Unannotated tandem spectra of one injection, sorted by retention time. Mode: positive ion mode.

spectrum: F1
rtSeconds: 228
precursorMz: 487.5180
peaks:
  211.1447: 999
  277.1545: 615
  320.1592: 323
  277.1170: 232
  249.1596: 215
  212.1466: 201
  278.1563: 175
  404.1352: 162
  213.1238: 147
  261.1426: 140
  201.1245: 118
  217.1342: 101
  245.1285: 100
  231.1107: 76
  274.1369: 75
  286.1363: 71
  485.3139: 65
  279.1670: 61
  291.1691: 60
  173.0944: 58
  171.1121: 54
  429.2267: 52
  204.1398: 51
  211.1041: 51

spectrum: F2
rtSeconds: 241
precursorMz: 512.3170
peaks:
  512.3181: 999
  267.1108: 581
  271.1777: 139
  268.1132: 125
  245.1264: 89
  227.1754: 81
  197.1299: 51
  406.2285: 49
  213.1224: 46
  175.1200: 44

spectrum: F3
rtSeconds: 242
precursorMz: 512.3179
peaks:
  267.1100: 999
  512.3184: 789
  245.1272: 204
  268.1130: 146
  271.1765: 84
  213.1245: 84
  489.2476: 80
  175.1194: 77
  246.1324: 64
  493.2400: 55
  448.7283: 54
  237.1342: 47
  435.2227: 47
  197.1298: 46
  381.2176: 42
  495.2834: 38
  225.1257: 38
  269.1180: 36

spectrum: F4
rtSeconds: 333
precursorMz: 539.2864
peaks:
  249.1598: 999
  277.1541: 621
  265.1548: 306
  217.1340: 254
  245.1282: 170
  278.1592: 129
  250.1632: 112
  295.1678: 106
  512.2319: 100
  512.8936: 92
  328.2207: 90
  211.1402: 78
  521.2990: 77
  487.3127: 76
  408.1942: 73
  507.2367: 70
  539.2840: 68
  376.2243: 67
  395.1841: 65
  199.1811: 59
  185.1645: 58
  442.2316: 57
  490.5848: 57
  493.2648: 57
  476.7791: 56
  213.1603: 55
  235.1090: 55
  261.1270: 55

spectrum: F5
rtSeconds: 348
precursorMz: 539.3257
peaks:
  328.2227: 999
  308.1603: 565
  197.1294: 395
  169.1344: 308
  231.1708: 166
  329.2261: 160
  407.2278: 143
  309.1626: 127
  379.2335: 121
  183.1123: 95
  198.1319: 77
  211.1079: 67
  225.1243: 59
  235.1061: 49
  170.1378: 48
  310.2119: 47
  330.2299: 29
  234.1257: 28
  380.2388: 27
  184.1518: 26
  263.1019: 23
  441.2563: 23

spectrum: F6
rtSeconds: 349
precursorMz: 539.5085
peaks:
  328.2227: 999
  308.1601: 678
  197.1290: 502
  329.2262: 233
  169.1342: 203
  231.1692: 185
  379.2343: 154
  309.1634: 91
  170.1384: 89
  407.2302: 88
  228.1342: 73
  198.1339: 69
  211.1079: 66
  500.8882: 63
  183.1134: 63
  501.5559: 61
  310.2120: 59
  234.1240: 41
  380.2354: 38
  484.2279: 37
  501.2244: 34
  347.1418: 33
  408.2305: 33
  225.1220: 33
  502.2197: 32
  524.2603: 32
  501.9318: 30
  166.0862: 28
  531.7742: 27
  313.1585: 27
  330.2326: 26
  295.1295: 25
  381.2437: 25

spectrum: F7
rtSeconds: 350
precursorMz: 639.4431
peaks:
  427.2911: 999
  296.1962: 599
  197.1290: 434
  428.2928: 255
  231.1706: 189
  310.2124: 150
  409.2811: 144
  213.1607: 124
  297.2005: 107
  169.1341: 94
  185.1650: 72
  330.2371: 65
  508.3484: 65
  198.1321: 64
  199.1444: 62
  526.3589: 58
  232.1742: 55
  410.2822: 53
  381.2882: 52
  429.2975: 46
  268.2029: 42
  228.1331: 38
  314.2071: 34
  311.2170: 32
  395.2640: 30
  315.2117: 28
  298.2042: 26
  527.3608: 26
  299.1744: 24
  328.2216: 22
  636.3669: 22
  214.1633: 22

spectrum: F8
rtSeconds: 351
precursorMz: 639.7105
peaks:
  427.2917: 999
  296.1964: 678
  197.1290: 587
  428.2944: 315
  506.2224: 240
  231.1704: 229
  409.2804: 178
  506.8890: 154
  506.5547: 126
  507.2232: 122
  310.2117: 108
  261.1599: 107
  508.3485: 95
  507.5552: 90
  213.1587: 86
  198.1326: 79
  405.7121: 78
  185.1652: 74
  508.2204: 73
  297.1997: 71
  526.3606: 69
  169.1340: 68
  330.2389: 57
  502.2166: 47
  507.2761: 46
  429.2988: 45
  511.5550: 42
  229.1514: 41
  507.8860: 37
  511.8010: 37
  577.3063: 37
  215.1383: 36
  378.2023: 34
  312.2277: 33
  510.2429: 33
  567.2940: 33

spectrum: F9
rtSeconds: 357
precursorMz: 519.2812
peaks:
  261.1595: 999
  262.1628: 239
  233.1653: 228
  295.1655: 152
  197.1275: 96
  279.1718: 74
  356.2184: 50

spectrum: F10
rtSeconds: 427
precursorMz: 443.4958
peaks:
  187.1079: 999
  312.1541: 494
  340.1488: 474
  219.1492: 452
  247.1442: 356
  261.1600: 307
  233.1659: 159
  360.2315: 151
  227.0649: 145
  313.1573: 135
  220.1499: 128
  188.1100: 115
  341.1514: 108
  201.1234: 97
  294.1463: 87

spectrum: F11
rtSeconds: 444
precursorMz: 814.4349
peaks:
  487.2175: 999
  586.2861: 795
  459.2243: 322
  488.2203: 259
  558.2896: 192
  340.1507: 171
  587.2917: 124
  559.2946: 113
  699.3671: 103
  229.1537: 99
  524.7723: 89
  588.2865: 80
  607.2956: 78
  460.2269: 75
  520.5822: 72
  700.3773: 58
  341.1502: 57
  312.1566: 52
  746.3420: 51

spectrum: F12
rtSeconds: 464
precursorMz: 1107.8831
peaks:
  321.1536: 999
  271.1171: 529
  321.1898: 352
  289.1284: 299
  307.1374: 295
  253.1069: 245
  322.1566: 141
  253.1432: 127
  322.1921: 125
  245.1020: 105
  431.1916: 98
  272.1217: 94
  303.1439: 82
  257.1037: 78
  285.1328: 65
  161.0814: 62
  239.0921: 55
  467.2094: 53
  161.1170: 51
  308.1429: 50
  381.1525: 50
  413.1768: 49
  449.2028: 48
  481.2645: 48
  217.1061: 47
  254.1091: 47
  399.1635: 40
  852.3801: 40
  463.2179: 37
  591.2621: 33
  259.1206: 32
  323.1601: 29
  467.2484: 29
  221.0803: 28
  947.4517: 28
  290.1306: 27

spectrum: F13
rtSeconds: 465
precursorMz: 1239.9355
peaks:
  321.1538: 999
  271.1171: 434
  321.1906: 314
  307.1381: 294
  439.1797: 229
  322.1569: 194
  289.1276: 140
  253.1072: 138
  467.2107: 125
  257.1003: 104
  431.1889: 95
  293.1229: 84
  275.1119: 83
  322.1927: 73
  272.1202: 73
  481.2642: 67
  481.2251: 59
  440.1837: 55
  453.1945: 54
  243.0858: 50
  303.1422: 48
  225.0762: 46
  599.2510: 46
  239.0911: 44
  403.1585: 44
  161.1180: 43
  161.0818: 39
  413.1792: 39
  417.1722: 37
  245.1009: 36
  449.2022: 34
  308.1414: 34
  467.2463: 33
  261.0970: 33
  463.2155: 31
  627.2858: 31

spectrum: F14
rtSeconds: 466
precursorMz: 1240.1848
peaks:
  321.1544: 999
  271.1173: 373
  321.1901: 296
  307.1384: 280
  439.1797: 215
  467.2117: 149
  322.1574: 137
  253.1068: 137
  289.1277: 136
  431.1901: 113
  257.1021: 88
  272.1206: 68
  293.1226: 65
  275.1118: 64
  481.2619: 64
  481.2253: 60
  243.0857: 53
  322.1936: 50
  239.0913: 48
  449.2007: 47
  303.1433: 47
  245.1020: 47
  440.1838: 46
  599.2540: 44
  453.1962: 42
  627.2847: 40
  253.1429: 38
  261.0968: 38
  417.1740: 37
  308.1414: 37
  403.1587: 36
  413.1794: 33
  468.2135: 31
  161.0809: 31
  591.2616: 28
  285.1318: 27

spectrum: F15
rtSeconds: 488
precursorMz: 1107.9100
peaks:
  321.1541: 999
  271.1173: 723
  321.1899: 318
  307.1382: 252
  289.1270: 202
  253.1070: 170
  322.1564: 149
  431.1884: 126
  161.1183: 92
  467.2112: 92
  272.1196: 91
  303.1449: 79
  245.1026: 70
  399.1633: 70
  322.1945: 54
  257.1040: 53
  217.1078: 50
  449.2047: 48
  239.0910: 46
  161.0811: 45
  304.1442: 42
  481.2624: 41
  413.2184: 40
  308.1423: 37
  253.1463: 36
  323.1579: 35
  307.1719: 35
  209.0790: 34
  290.1313: 34
  273.1218: 33
  285.1314: 32
  381.1544: 32
  177.0793: 32
  258.1058: 30
  591.2601: 30
  870.3823: 29

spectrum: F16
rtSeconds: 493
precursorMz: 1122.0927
peaks:
  321.1541: 999
  321.1907: 303
  271.1173: 292
  322.1566: 164
  869.3826: 97
  870.3859: 77
  303.1428: 75
  322.1937: 67
  253.1066: 66
  161.1182: 55
  481.2632: 54
  289.1270: 53
  481.2266: 51
  272.1182: 50
  161.0824: 37
  431.1895: 37
  1107.5559: 37
  253.1432: 36
  323.1575: 36
  285.1325: 32
  435.1923: 28
  463.2148: 27
  217.1068: 27
  871.3900: 26
  435.6979: 25
  307.1424: 24
  259.1189: 24
  189.1486: 23
  413.2150: 22
  215.0925: 21
  1108.5439: 21
  303.1764: 21
  413.1788: 21
  801.4154: 21
  239.0906: 20
  641.3066: 20

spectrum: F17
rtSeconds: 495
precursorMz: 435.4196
peaks:
  159.0940: 999
  170.0600: 830
  245.0940: 700
  245.0547: 632
  263.1078: 593
  252.1385: 429
  217.1044: 412
  262.1206: 406
  295.1252: 401
  280.1299: 378
  296.1417: 372
  235.1131: 367
  199.0871: 339
  345.1533: 339
  401.1496: 339
  230.1308: 316
  264.1099: 316
  275.0652: 299
  219.1134: 293
  227.0799: 293

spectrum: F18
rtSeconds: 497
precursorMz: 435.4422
peaks:
  170.0614: 999
  227.0811: 924
  263.1062: 644
  159.0929: 604
  187.0874: 517
  426.1920: 511
  262.1217: 476
  345.1571: 470
  235.1099: 447
  207.1175: 441
  246.1010: 406
  426.6882: 395
  245.0946: 377
  328.1272: 377
  245.0564: 360
  418.1716: 325
  214.0852: 319
  280.1362: 319
  401.1499: 319
  217.1017: 308
  221.0612: 302

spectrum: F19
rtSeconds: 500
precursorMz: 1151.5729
peaks:
  869.3849: 999
  435.1952: 434
  870.3859: 370
  365.2172: 263
  871.3906: 155
  177.0763: 145
  435.6968: 133
  271.1154: 101
  366.2181: 101
  321.1544: 96
  347.2060: 73
  171.1372: 65
  329.1952: 64
  471.1559: 61
  915.8614: 58
  913.8373: 56
  307.1362: 55
  189.1518: 52
  888.3906: 50
  914.3452: 50
  323.1307: 48
  470.6602: 48
  872.3951: 48
  426.1859: 47

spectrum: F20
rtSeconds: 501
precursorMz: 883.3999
peaks:
  869.3829: 999
  870.3842: 382
  883.3983: 376
  851.3693: 291
  865.3861: 226
  731.3372: 190
  867.3645: 162
  868.3701: 138
  258.1227: 115
  745.3510: 109
  210.0843: 108
  871.3844: 103
  849.3569: 100
  866.3875: 100
  852.3734: 97
  435.1936: 87
  433.2151: 85
  612.2667: 85
  732.3406: 84
  417.1415: 72
  594.2548: 68
  471.1578: 67
  488.2380: 66
  626.2860: 65
  697.3109: 59
  831.3460: 58
  416.1902: 57
  488.1822: 57
  396.1674: 53
  872.3857: 49
  315.1419: 48
  474.2246: 48
  545.2663: 48
  401.1476: 46
  850.3482: 46
  665.2897: 46

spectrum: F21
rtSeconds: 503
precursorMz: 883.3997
peaks:
  869.3834: 999
  870.3862: 516
  883.3967: 205
  435.1945: 159
  731.3350: 128
  871.3871: 119
  865.3817: 108
  435.6951: 100
  851.3696: 100
  745.3524: 95
  867.3666: 86
  470.6545: 71
  849.3600: 63
  433.2142: 61
  852.3727: 58
  866.3886: 57
  868.3678: 55
  639.2451: 48
  236.0653: 47
  746.3560: 47
  626.2781: 44
  850.3554: 43
  417.1442: 39
  454.1974: 38
  488.1790: 38
  594.2531: 38
  608.2664: 37
  453.1828: 34
  463.1749: 34
  416.1966: 33
  674.3161: 33
  732.3394: 32
  873.3781: 31
  427.1819: 30
  679.3097: 30
  697.3153: 30

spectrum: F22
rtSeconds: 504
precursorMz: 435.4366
peaks:
  170.0610: 999
  227.0827: 584
  155.0862: 530
  263.1070: 524
  207.1158: 481
  245.0550: 415
  262.1227: 403
  327.1440: 391
  280.1313: 373
  364.1209: 355
  234.1270: 349
  282.1283: 349
  345.1562: 325
  426.1897: 313

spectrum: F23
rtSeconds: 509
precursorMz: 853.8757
peaks:
  835.3753: 999
  836.3764: 666
  578.2590: 379
  817.3662: 333
  560.2474: 214
  596.2705: 188
  258.1242: 183
  837.3792: 169
  438.2014: 150
  579.2592: 146
  818.3665: 136
  649.2953: 134
  247.1110: 132
  715.3436: 121
  315.1429: 107
  521.2391: 104
  427.1981: 103
  433.2181: 101
  539.2520: 95
  764.3417: 85
  667.3093: 82
  416.1907: 79
  420.1907: 77
  665.2689: 76
  807.3820: 74
  394.2099: 72
  320.1635: 71
  808.3840: 71
  230.1292: 70
  491.2251: 68
  669.3391: 68
  789.3716: 61
  809.3931: 58
  651.3017: 57
  404.1680: 56
  765.3362: 56

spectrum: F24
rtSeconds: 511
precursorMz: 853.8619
peaks:
  835.3765: 999
  836.3781: 436
  578.2585: 232
  560.2480: 175
  837.3798: 171
  817.3683: 165
  596.2702: 124
  818.3627: 97
  258.1224: 86
  764.3394: 79
  649.2972: 77
  521.2361: 76
  539.2497: 76
  715.3427: 70
  416.1890: 64
  420.1892: 63
  561.2495: 63
  433.2160: 58
  474.1999: 57
  315.1451: 55
  403.1652: 54
  427.1967: 54
  491.2245: 54
  210.0864: 54
  669.3377: 53
  438.1993: 52
  667.3038: 51
  396.1648: 50
  579.2625: 47
  651.3233: 47
  247.1105: 47
  597.2689: 46
  610.2846: 46
  706.3191: 44
  808.3837: 44
  418.1961: 43

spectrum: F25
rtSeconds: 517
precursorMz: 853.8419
peaks:
  835.3768: 999
  836.3794: 583
  578.2597: 237
  837.3824: 152
  817.3657: 146
  596.2701: 123
  560.2478: 118
  818.3657: 107
  258.1231: 103
  715.3412: 93
  579.2629: 93
  521.2369: 88
  649.2956: 85
  433.2189: 74
  539.2482: 72
  438.2007: 70
  247.1124: 66
  403.1631: 66
  315.1447: 56
  764.3389: 54
  667.3077: 53
  396.1652: 52
  420.1900: 51
  597.2744: 50
  474.2021: 49
  561.2502: 46
  210.0867: 46
  825.3881: 44
  650.3002: 44
  807.3787: 44
  706.3150: 40
  416.1918: 39
  230.1282: 39
  669.3343: 38
  716.3482: 38
  458.2271: 38

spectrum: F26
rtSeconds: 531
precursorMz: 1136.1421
peaks:
  321.1538: 999
  271.1175: 481
  307.1382: 287
  349.2215: 282
  171.1384: 226
  253.1063: 185
  289.1275: 185
  322.1576: 147
  189.1483: 136
  431.1891: 103
  467.2123: 94
  257.1024: 80
  272.1199: 76
  281.1753: 69
  245.1020: 55
  350.2253: 53
  335.2060: 51
  239.0915: 50
  399.1636: 47
  161.0813: 46
  481.2257: 45
  303.1432: 41
  285.1333: 32
  308.1421: 30
  441.2469: 27
  290.1327: 26
  172.1413: 26
  627.2835: 26
  190.1512: 26
  381.1536: 26
  323.1595: 25
  463.2146: 25
  449.2014: 24
  217.1072: 24
  227.0904: 24
  254.1104: 23

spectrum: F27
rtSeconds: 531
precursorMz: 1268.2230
peaks:
  321.1545: 999
  271.1175: 371
  349.2216: 336
  307.1383: 237
  439.1805: 227
  322.1574: 154
  253.1068: 124
  467.2115: 109
  171.1383: 108
  289.1278: 107
  257.1015: 102
  189.1486: 98
  431.1901: 90
  350.2251: 81
  293.1224: 75
  275.1122: 69
  272.1213: 63
  481.2266: 52
  243.0864: 51
  453.1957: 47
  403.1584: 47
  303.1439: 45
  509.2953: 45
  245.1024: 45
  440.1832: 45
  281.1744: 44
  599.2520: 44
  335.2056: 43
  239.0917: 38
  161.0815: 38
  308.1417: 35
  417.1742: 35
  225.0759: 32
  449.2010: 32
  385.1478: 31
  627.2831: 31

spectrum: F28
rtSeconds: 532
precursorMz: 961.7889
peaks:
  321.1541: 999
  271.1161: 326
  349.2216: 251
  322.1573: 207
  439.1785: 190
  467.2121: 183
  307.1368: 143
  599.2523: 114
  289.1267: 113
  431.1907: 90
  481.2310: 90
  627.2866: 87
  275.1096: 83
  253.1053: 71
  161.0818: 67
  321.1909: 63
  323.1574: 62
  509.2932: 60
  669.3706: 59
  399.1635: 58
  440.1821: 57
  281.1702: 56
  350.2248: 51
  495.2761: 50
  239.0912: 50
  403.1567: 50
  591.2662: 50
  577.2339: 49

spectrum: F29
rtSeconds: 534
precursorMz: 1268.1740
peaks:
  321.1547: 999
  271.1176: 362
  349.2218: 301
  307.1383: 211
  439.1806: 197
  322.1571: 133
  289.1281: 110
  171.1385: 100
  253.1067: 100
  467.2115: 88
  431.1902: 82
  189.1489: 76
  257.1020: 75
  275.1120: 71
  350.2255: 57
  293.1225: 56
  272.1205: 53
  245.1018: 47
  440.1838: 47
  335.2057: 46
  281.1745: 43
  243.0861: 42
  481.2271: 42
  509.2942: 39
  403.1590: 38
  303.1436: 37
  453.1953: 36
  417.1750: 35
  239.0917: 32
  599.2531: 31
  308.1418: 31
  449.1999: 31
  468.2144: 26
  225.0757: 25
  279.1071: 25
  432.1938: 24

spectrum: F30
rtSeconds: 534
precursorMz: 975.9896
peaks:
  321.1544: 999
  271.1173: 822
  349.2214: 350
  307.1376: 314
  171.1388: 308
  253.1069: 255
  289.1276: 247
  189.1483: 238
  257.1011: 177
  322.1573: 159
  431.1885: 119
  272.1212: 113
  161.0814: 103
  350.2243: 102
  245.1015: 100
  439.1809: 95
  335.2054: 90
  239.0907: 84
  467.2113: 78
  303.1445: 70
  281.1745: 62
  432.1957: 56
  172.1425: 56
  282.1792: 52
  227.0916: 51
  417.1734: 50
  413.1784: 49
  399.1640: 46
  254.1103: 46
  481.2270: 45
  440.1837: 42
  285.1313: 40
  290.1310: 40
  259.1165: 39
  275.1116: 37
  323.1592: 37

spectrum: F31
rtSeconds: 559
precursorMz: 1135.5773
peaks:
  321.1540: 999
  271.1175: 541
  349.2217: 366
  307.1382: 274
  171.1384: 247
  253.1064: 212
  189.1486: 197
  289.1273: 184
  322.1562: 140
  431.1894: 109
  272.1205: 98
  467.2097: 68
  257.1013: 67
  350.2247: 64
  239.0900: 62
  281.1744: 61
  303.1433: 57
  308.1407: 51
  245.1025: 50
  399.1616: 45
  161.0822: 44
  323.1598: 42
  481.2286: 36
  254.1087: 34
  381.1527: 33
  413.1783: 31
  290.1309: 31
  417.1755: 30
  275.1121: 29
  217.1070: 29
  335.2059: 28
  172.1404: 27
  190.1512: 26
  209.0803: 26
  463.2186: 26
  285.1323: 25

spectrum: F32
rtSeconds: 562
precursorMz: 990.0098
peaks:
  321.1536: 999
  349.2214: 297
  271.1169: 256
  171.1387: 250
  322.1574: 202
  189.1487: 120
  350.2233: 79
  161.0811: 79
  272.1216: 68
  303.1435: 61
  281.1748: 54
  285.1346: 54
  289.1277: 46
  217.1061: 42
  259.1149: 41
  172.1422: 38
  481.2259: 35
  509.2948: 34
  331.2080: 31
  253.1083: 30
  463.2174: 30
  215.0920: 30
  445.2072: 29
  190.1554: 28
  304.1490: 28
  153.1264: 27
  323.1614: 26
  432.1916: 26
  431.1882: 25

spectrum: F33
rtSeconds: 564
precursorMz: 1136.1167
peaks:
  321.1538: 999
  271.1176: 401
  349.2212: 333
  307.1378: 235
  171.1379: 197
  289.1272: 194
  322.1577: 171
  253.1068: 141
  189.1491: 115
  272.1207: 96
  350.2265: 83
  431.1892: 83
  467.2103: 82
  281.1753: 57
  303.1431: 56
  481.2263: 52
  239.0905: 51
  257.1017: 47
  245.1016: 46
  335.2068: 41
  161.0827: 36
  259.1158: 35
  290.1295: 31
  413.1790: 31
  254.1095: 29
  441.2451: 28
  449.1981: 28
  323.1577: 27
  308.1435: 26
  217.1078: 25
  417.1721: 24
  172.1446: 23
  399.1622: 23
  432.1938: 23
  381.1520: 22

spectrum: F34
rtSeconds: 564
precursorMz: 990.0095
peaks:
  321.1538: 999
  171.1383: 338
  271.1168: 258
  349.2214: 250
  322.1559: 175
  303.1407: 149
  189.1480: 116
  281.1746: 79
  253.1065: 77
  161.0800: 62
  289.1280: 62
  190.1525: 58
  272.1208: 51
  323.1570: 50
  172.1412: 49

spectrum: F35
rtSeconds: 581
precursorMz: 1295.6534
peaks:
  321.1541: 999
  271.1170: 400
  349.2216: 382
  307.1387: 298
  322.1560: 231
  171.1387: 153
  289.1264: 148
  189.1481: 146
  399.1648: 144
  467.2120: 130
  481.2278: 119
  413.1763: 107
  253.1061: 106
  431.1906: 91
  281.1736: 88
  257.0995: 80
  417.1682: 79
  335.2039: 61
  641.2949: 59
  510.2964: 53
  272.1212: 49
  463.2129: 49

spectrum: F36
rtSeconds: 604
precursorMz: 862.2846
peaks:
  319.0929: 999
  376.1137: 862
  668.2010: 453
  320.0953: 293
  377.1174: 271
  311.1081: 229
  293.0976: 212
  650.1910: 166
  669.2054: 140
  321.0910: 88
  481.1558: 81
  482.1601: 81
  232.0819: 74
  348.1210: 74
  651.1962: 71
  378.1103: 67
  589.1715: 66
  275.0876: 61
  288.2903: 59
  670.2060: 58
  322.0935: 57
  463.1474: 50
  590.1827: 45

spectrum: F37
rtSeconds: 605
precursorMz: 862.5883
peaks:
  376.1147: 999
  319.0930: 995
  668.2040: 475
  293.0974: 390
  669.2070: 242
  650.1914: 203
  377.1171: 195
  320.0956: 171
  311.1075: 163
  378.1119: 103
  321.0898: 101
  481.1563: 90
  651.1952: 65
  463.1435: 61
  348.1190: 58
  670.2053: 58
  294.1001: 52
  487.1800: 46
  332.1061: 46
  589.1812: 37
  607.1861: 35
  686.2195: 35
  482.1555: 33
  337.1036: 32
  493.5629: 32
  632.1831: 30
  687.2106: 28
  275.0866: 27
  458.1062: 27
  671.1939: 25

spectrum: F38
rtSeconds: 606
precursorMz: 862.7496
peaks:
  319.0930: 999
  376.1140: 829
  668.2044: 448
  293.0967: 307
  320.0949: 236
  377.1179: 220
  481.1543: 154
  378.1119: 153
  669.2047: 147
  650.1918: 144
  311.1089: 120
  321.0879: 104
  463.1444: 90
  670.2053: 65
  651.1931: 64
  589.1771: 63
  332.1082: 59
  348.1205: 58
  294.1013: 53
  482.1591: 44
  686.2092: 40
  607.1878: 34
  232.0793: 33
  687.2144: 28
  275.0869: 27
  625.1857: 27
  337.0978: 26
  652.1948: 24
  445.1356: 22
  214.0709: 22
  188.0565: 21
  312.1143: 21

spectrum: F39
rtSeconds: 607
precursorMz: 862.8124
peaks:
  319.0929: 999
  376.1142: 838
  668.2033: 555
  377.1169: 289
  293.0966: 250
  669.2050: 243
  320.0963: 188
  650.1946: 156
  311.1085: 127
  378.1113: 118
  321.0897: 109
  463.1463: 105
  481.1568: 89
  651.1934: 79
  670.2013: 71
  332.1058: 51
  482.1529: 50
  294.0979: 48
  348.1208: 45
  688.5131: 41
  487.1788: 41
  312.1128: 37
  686.2142: 32

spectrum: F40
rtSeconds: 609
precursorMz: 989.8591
peaks:
  321.1542: 999
  171.1386: 491
  349.2220: 292
  189.1483: 289
  271.1166: 279
  281.1742: 181
  322.1576: 175
  272.1228: 128
  289.1292: 115
  862.2799: 115
  303.1437: 107
  869.8842: 94
  869.3876: 88
  285.1331: 77
  161.0820: 74
  481.2270: 74
  414.1858: 70
  829.4297: 70
  282.1780: 67
  172.1427: 65
  861.3851: 56
  253.1072: 56
  828.2805: 51
  863.2830: 51
  323.1591: 50
  227.0918: 49
  441.2472: 44

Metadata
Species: Sorangium cellulosum
MS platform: maXis 4G
Extract: culture extract
Strain: So ce38
Medium: M medium
Method: SPL-MS2
Study: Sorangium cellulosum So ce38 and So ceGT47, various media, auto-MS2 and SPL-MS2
